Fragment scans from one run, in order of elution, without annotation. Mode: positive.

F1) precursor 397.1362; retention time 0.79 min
{[87.0555, 129], [100.0402, 32], [116.0353, 29], [133.0609, 526], [138.0559, 47], [166.0501, 535], [167.0557, 29], [221.0966, 75], [265.0566, 44], [265.0820, 999], [266.0854, 196]}

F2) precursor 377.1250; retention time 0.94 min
{[85.0292, 30], [147.0457, 60], [152.0346, 374], [156.1029, 23], [163.0395, 156], [169.0284, 27], [180.0292, 999], [181.0352, 109], [185.0231, 71], [198.0397, 284], [199.0452, 28], [215.0529, 125], [224.9421, 22], [233.0305, 119]}

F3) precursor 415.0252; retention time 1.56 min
{[79.0022, 41], [119.0092, 160], [132.9871, 590], [135.0449, 65], [145.0298, 43], [163.0003, 40], [163.0390, 999], [164.0434, 59], [166.8922, 37], [225.0161, 49], [234.9862, 161], [283.0234, 64]}

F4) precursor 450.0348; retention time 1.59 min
{[158.9982, 38], [163.0393, 201], [184.9755, 204], [202.9862, 297], [211.0304, 47], [237.0068, 304], [255.0175, 999], [256.0246, 96], [273.0278, 800], [274.0359, 122], [303.0236, 31], [321.0326, 112], [339.0408, 63], [365.0272, 91]}

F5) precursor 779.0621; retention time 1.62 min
{[145.0305, 78], [150.9934, 177], [163.0389, 806], [164.0443, 67], [177.0095, 140], [218.9982, 86], [237.0071, 999], [255.0175, 436], [264.9897, 120], [273.0326, 156], [303.0206, 73], [409.0143, 150], [436.9958, 189], [454.9987, 566]}

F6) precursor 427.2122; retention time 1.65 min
{[145.0296, 87], [177.0548, 999], [178.0600, 86], [208.0630, 64], [215.1392, 563], [240.0183, 544], [255.0188, 78], [258.0317, 68], [273.0304, 71], [298.0282, 197], [322.0285, 74], [340.0415, 63], [343.1670, 428], [344.1736, 149]}

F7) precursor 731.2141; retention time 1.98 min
{[124.0399, 29], [150.0551, 91], [166.0500, 166], [178.0500, 999], [179.0535, 109], [194.0448, 188], [196.0606, 255], [197.0641, 29], [212.0558, 69], [284.1417, 21]}

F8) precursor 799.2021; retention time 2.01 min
{[185.0421, 850], [186.0456, 73], [191.0553, 141], [203.0526, 186], [209.9852, 30], [218.0424, 35], [231.0476, 515], [232.0513, 34], [246.0374, 34], [396.0902, 149], [409.0988, 33], [426.1009, 999], [427.1042, 213], [495.0843, 29]}

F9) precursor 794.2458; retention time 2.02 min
{[85.0285, 29], [137.0471, 33], [153.0546, 37], [166.0500, 179], [181.0370, 106], [194.0449, 171], [196.0606, 618], [197.0640, 58], [212.0555, 114], [224.0556, 999], [225.0594, 131], [242.0660, 493], [243.0692, 61], [312.0388, 25]}

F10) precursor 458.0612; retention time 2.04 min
{[98.9755, 169], [130.0515, 160], [162.9921, 125], [178.0501, 401], [237.0283, 123], [254.0336, 999], [270.0283, 527], [272.0440, 772], [282.0288, 146], [288.0386, 192], [294.0283, 847], [295.0310, 133], [310.0229, 155], [312.0385, 686]}

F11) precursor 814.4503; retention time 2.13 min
{[147.0778, 140], [161.0240, 85], [180.1032, 92], [183.1511, 248], [217.1195, 187], [239.0260, 133], [244.1292, 999], [245.1344, 80], [257.0358, 77], [263.1777, 110], [291.1730, 120], [293.1902, 329], [321.1847, 145], [517.3084, 125]}

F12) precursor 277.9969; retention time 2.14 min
{[84.9599, 999], [86.0965, 40], [102.9703, 245], [120.9809, 103], [228.0184, 23], [234.1127, 106], [240.0186, 37], [258.0281, 27], [277.9968, 43]}

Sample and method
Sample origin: Zea mays
Acquired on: Q-Exactive
Study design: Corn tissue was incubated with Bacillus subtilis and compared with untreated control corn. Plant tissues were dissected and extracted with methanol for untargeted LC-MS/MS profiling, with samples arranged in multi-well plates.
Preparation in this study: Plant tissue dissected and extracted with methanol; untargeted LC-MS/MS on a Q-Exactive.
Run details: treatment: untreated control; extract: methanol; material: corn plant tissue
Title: Corn-Bacillus Interaction V
